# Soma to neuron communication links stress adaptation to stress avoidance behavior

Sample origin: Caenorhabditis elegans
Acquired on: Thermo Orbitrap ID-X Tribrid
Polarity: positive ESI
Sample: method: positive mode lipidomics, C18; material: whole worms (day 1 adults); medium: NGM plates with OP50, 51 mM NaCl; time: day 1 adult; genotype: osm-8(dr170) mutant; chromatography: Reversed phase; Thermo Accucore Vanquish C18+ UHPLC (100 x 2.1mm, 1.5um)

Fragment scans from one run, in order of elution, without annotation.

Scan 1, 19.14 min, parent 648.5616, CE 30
[
71.9419 [5%]
88.1116 [7%]
102.1274 [7%]
102.9517 [6%]
207.8983 [5%]
212.8869 [5%]
250.2549 [6%]
440.0547 [6%]
473.3451 [5%]
648.5656 [100%]
]

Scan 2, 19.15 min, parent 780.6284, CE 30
[
118.1225 [100%]
182.0813 [70%]
297.6988 [22%]
311.0790 [26%]
]

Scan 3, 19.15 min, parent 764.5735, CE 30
[
102.1275 [100%]
152.1133 [5%]
571.8143 [4%]
]

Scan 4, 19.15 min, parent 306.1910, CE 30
[
56.9609 [90%]
117.0998 [100%]
147.1928 [88%]
251.8801 [92%]
]

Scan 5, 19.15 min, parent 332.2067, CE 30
[
60.9059 [69%]
88.1121 [100%]
117.0636 [75%]
259.9840 [65%]
]

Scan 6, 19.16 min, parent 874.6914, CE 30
[
103.1341 [95%]
131.0863 [99%]
184.0743 [98%]
267.2074 [97%]
542.8942 [92%]
561.4838 [100%]
725.6418 [97%]
795.9989 [94%]
]

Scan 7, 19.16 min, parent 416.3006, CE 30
[
59.0605 [20%]
88.1119 [100%]
119.0857 [33%]
153.8547 [18%]
]

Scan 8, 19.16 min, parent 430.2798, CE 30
[
57.1861 [15%]
69.8529 [14%]
88.1119 [100%]
101.1826 [16%]
102.1275 [23%]
106.7347 [17%]
405.5555 [15%]
]

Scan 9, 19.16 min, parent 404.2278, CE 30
[
51.9884 [16%]
64.9826 [16%]
67.0575 [16%]
70.0571 [16%]
73.9063 [16%]
74.1070 [16%]
88.1117 [100%]
89.8898 [16%]
100.9338 [15%]
142.0148 [16%]
194.7667 [16%]
214.2268 [17%]
258.7289 [16%]
260.7579 [20%]
261.8329 [15%]
270.9763 [17%]
307.2826 [15%]
358.8570 [18%]
368.0658 [16%]
381.7204 [15%]
384.2328 [17%]
386.0730 [15%]
]

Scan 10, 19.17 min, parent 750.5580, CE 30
[
88.1119 [100%]
]

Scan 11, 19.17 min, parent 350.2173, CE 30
[
54.4243 [82%]
58.4215 [91%]
91.2024 [100%]
96.2655 [92%]
126.5667 [87%]
127.6441 [90%]
130.4444 [85%]
256.6732 [86%]
]

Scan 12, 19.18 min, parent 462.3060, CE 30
[
88.1119 [100%]
102.1276 [99%]
123.0797 [44%]
159.1207 [37%]
396.2198 [32%]
]

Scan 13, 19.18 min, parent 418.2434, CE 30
[
59.0606 [45%]
88.1120 [100%]
102.1278 [58%]
113.0719 [30%]
300.7507 [30%]
309.8132 [36%]
]

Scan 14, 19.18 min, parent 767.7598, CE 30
[
88.1121 [100%]
173.9506 [28%]
190.4757 [26%]
320.5836 [33%]
676.5945 [34%]
]

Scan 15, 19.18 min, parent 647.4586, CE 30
[
70.2730 [10%]
73.8599 [9%]
84.2499 [9%]
159.3850 [10%]
190.6750 [11%]
220.3566 [9%]
441.2966 [14%]
647.4548 [100%]
]

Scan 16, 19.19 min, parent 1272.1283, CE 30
[
189.8659 [100%]
]

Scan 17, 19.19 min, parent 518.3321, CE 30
[
80.6124 [20%]
88.1120 [100%]
127.3860 [22%]
279.4880 [22%]
362.3880 [20%]
487.1642 [22%]
]

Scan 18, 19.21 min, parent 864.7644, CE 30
[
123.4659 [88%]
201.0183 [86%]
587.5069 [100%]
]

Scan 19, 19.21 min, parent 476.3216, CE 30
[
55.9720 [30%]
59.0604 [40%]
88.1120 [100%]
102.1276 [42%]
139.1716 [27%]
167.8584 [29%]
]

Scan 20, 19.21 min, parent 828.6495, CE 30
[
86.9330 [100%]
239.2787 [82%]
280.8797 [73%]
575.9250 [87%]
]

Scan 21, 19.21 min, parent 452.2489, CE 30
[
51.0366 [34%]
88.1118 [75%]
89.0596 [81%]
133.0866 [69%]
150.8392 [35%]
239.1498 [100%]
]

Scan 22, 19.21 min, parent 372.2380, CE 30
[
59.0603 [22%]
59.4271 [16%]
68.5548 [18%]
88.1118 [100%]
139.0714 [17%]
]

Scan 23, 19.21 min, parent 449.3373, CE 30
[
52.6532 [12%]
59.0604 [100%]
88.1120 [43%]
161.5395 [12%]
198.6329 [13%]
408.6232 [14%]
]

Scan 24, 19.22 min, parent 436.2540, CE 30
[
57.0698 [9%]
71.0854 [14%]
149.0231 [100%]
167.0336 [21%]
]

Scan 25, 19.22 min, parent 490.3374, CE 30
[
58.9418 [18%]
79.9298 [22%]
88.1120 [100%]
140.9727 [19%]
]

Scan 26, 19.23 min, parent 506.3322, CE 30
[
88.1118 [100%]
178.5317 [12%]
196.3586 [15%]
318.2111 [13%]
]

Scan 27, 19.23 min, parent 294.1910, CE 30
[
58.4372 [90%]
100.9520 [100%]
]

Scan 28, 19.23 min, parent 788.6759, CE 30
[
125.6736 [69%]
184.0739 [100%]
]

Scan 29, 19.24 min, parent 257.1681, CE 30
[
51.0387 [16%]
55.0200 [14%]
257.1677 [100%]
]

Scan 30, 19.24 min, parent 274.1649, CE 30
[
53.2242 [79%]
111.0807 [93%]
140.3277 [80%]
144.2412 [82%]
193.1228 [100%]
194.7530 [82%]
]

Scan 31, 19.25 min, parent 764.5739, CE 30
[
88.1121 [5%]
102.1275 [100%]
641.8495 [6%]
]

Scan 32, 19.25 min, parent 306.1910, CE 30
[
51.3718 [77%]
113.0594 [100%]
117.1034 [86%]
161.6706 [90%]
]

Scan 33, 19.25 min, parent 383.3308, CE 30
[
88.1122 [17%]
216.7892 [16%]
247.2433 [21%]
383.3310 [100%]
]

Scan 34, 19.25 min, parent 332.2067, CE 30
[
88.1118 [100%]
158.1010 [58%]
167.0665 [68%]
]

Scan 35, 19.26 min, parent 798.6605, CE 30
[
163.0043 [89%]
184.0730 [100%]
769.5302 [77%]
]

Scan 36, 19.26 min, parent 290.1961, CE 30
[
100.0029 [33%]
115.4393 [35%]
120.8261 [32%]
127.0758 [35%]
139.6922 [40%]
148.2142 [41%]
169.0864 [100%]
]

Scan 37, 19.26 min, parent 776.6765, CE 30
[
89.0595 [100%]
133.8347 [64%]
184.0726 [69%]
333.3883 [71%]
]

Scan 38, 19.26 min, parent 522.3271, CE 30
[
88.1119 [100%]
102.1037 [27%]
102.1278 [31%]
172.0477 [29%]
]

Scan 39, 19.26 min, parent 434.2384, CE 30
[
74.0962 [24%]
88.1118 [100%]
166.9047 [19%]
196.2199 [19%]
]

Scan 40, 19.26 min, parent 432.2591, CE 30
[
55.7507 [13%]
74.0962 [14%]
88.1119 [100%]
159.0656 [19%]
183.2952 [13%]
]

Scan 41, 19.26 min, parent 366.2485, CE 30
[
53.8948 [100%]
54.8929 [92%]
94.9161 [100%]
157.8265 [99%]
284.2964 [95%]
]

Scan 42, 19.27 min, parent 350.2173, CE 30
[
59.7960 [89%]
73.1571 [100%]
107.5178 [84%]
]

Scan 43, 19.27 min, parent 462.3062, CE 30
[
88.1120 [100%]
102.1278 [56%]
]

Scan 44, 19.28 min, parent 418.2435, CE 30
[
59.0604 [27%]
61.0475 [29%]
74.0967 [29%]
88.1119 [100%]
263.1197 [34%]
]

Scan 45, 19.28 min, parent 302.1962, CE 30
[
65.0804 [87%]
213.7781 [92%]
249.9157 [100%]
]

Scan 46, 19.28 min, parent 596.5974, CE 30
[
88.1119 [17%]
283.2636 [17%]
311.2932 [27%]
312.3259 [32%]
350.8210 [13%]
362.7369 [13%]
516.4413 [15%]
575.1620 [13%]
596.6021 [100%]
]

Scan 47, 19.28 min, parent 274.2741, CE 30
[
143.1906 [14%]
188.0728 [15%]
193.1216 [17%]
221.1185 [20%]
274.2741 [100%]
]

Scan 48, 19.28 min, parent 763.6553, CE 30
[
102.1272 [100%]
159.7649 [15%]
261.7527 [15%]
629.1633 [18%]
]

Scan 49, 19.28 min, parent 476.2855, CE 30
[
69.3436 [34%]
88.1120 [100%]
91.5800 [26%]
102.1280 [31%]
112.7980 [26%]
329.9087 [31%]
]

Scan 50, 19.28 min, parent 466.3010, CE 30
[
59.0605 [57%]
88.1119 [100%]
97.5601 [58%]
101.7259 [54%]
110.6264 [54%]
125.2102 [54%]
163.4040 [56%]
]

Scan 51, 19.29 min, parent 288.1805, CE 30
[
88.0755 [52%]
106.0859 [100%]
201.0109 [8%]
227.2000 [19%]
]

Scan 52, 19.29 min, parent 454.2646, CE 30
[
59.6356 [75%]
60.5508 [69%]
81.6644 [80%]
88.1119 [100%]
174.1780 [83%]
204.6275 [80%]
372.6100 [72%]
438.4199 [71%]
]

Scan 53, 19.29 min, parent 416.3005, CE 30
[
51.0309 [18%]
88.1118 [100%]
155.8635 [18%]
373.6559 [24%]
]

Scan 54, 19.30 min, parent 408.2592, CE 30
[
66.0960 [90%]
133.0857 [100%]
135.9683 [84%]
181.2046 [87%]
212.8541 [79%]
335.9487 [92%]
]

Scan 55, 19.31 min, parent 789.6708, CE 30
[
184.0746 [100%]
543.3489 [49%]
585.9929 [44%]
]

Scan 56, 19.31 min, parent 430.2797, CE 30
[
59.0604 [32%]
88.1120 [100%]
102.1275 [25%]
299.1724 [19%]
]

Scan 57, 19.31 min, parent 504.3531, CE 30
[
60.6291 [13%]
75.7145 [14%]
86.0559 [13%]
88.1119 [100%]
102.1274 [22%]
134.4418 [14%]
161.5403 [13%]
245.5282 [16%]
]

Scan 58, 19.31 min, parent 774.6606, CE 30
[
184.0734 [86%]
339.0063 [57%]
430.6834 [65%]
531.4396 [100%]
548.2371 [58%]
]

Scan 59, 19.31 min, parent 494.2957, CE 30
[
88.1121 [80%]
102.1280 [100%]
247.7687 [54%]
432.6683 [56%]
477.3113 [56%]
]

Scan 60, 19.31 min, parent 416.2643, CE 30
[
59.0332 [23%]
88.1120 [100%]
94.9421 [24%]
102.1274 [30%]
]
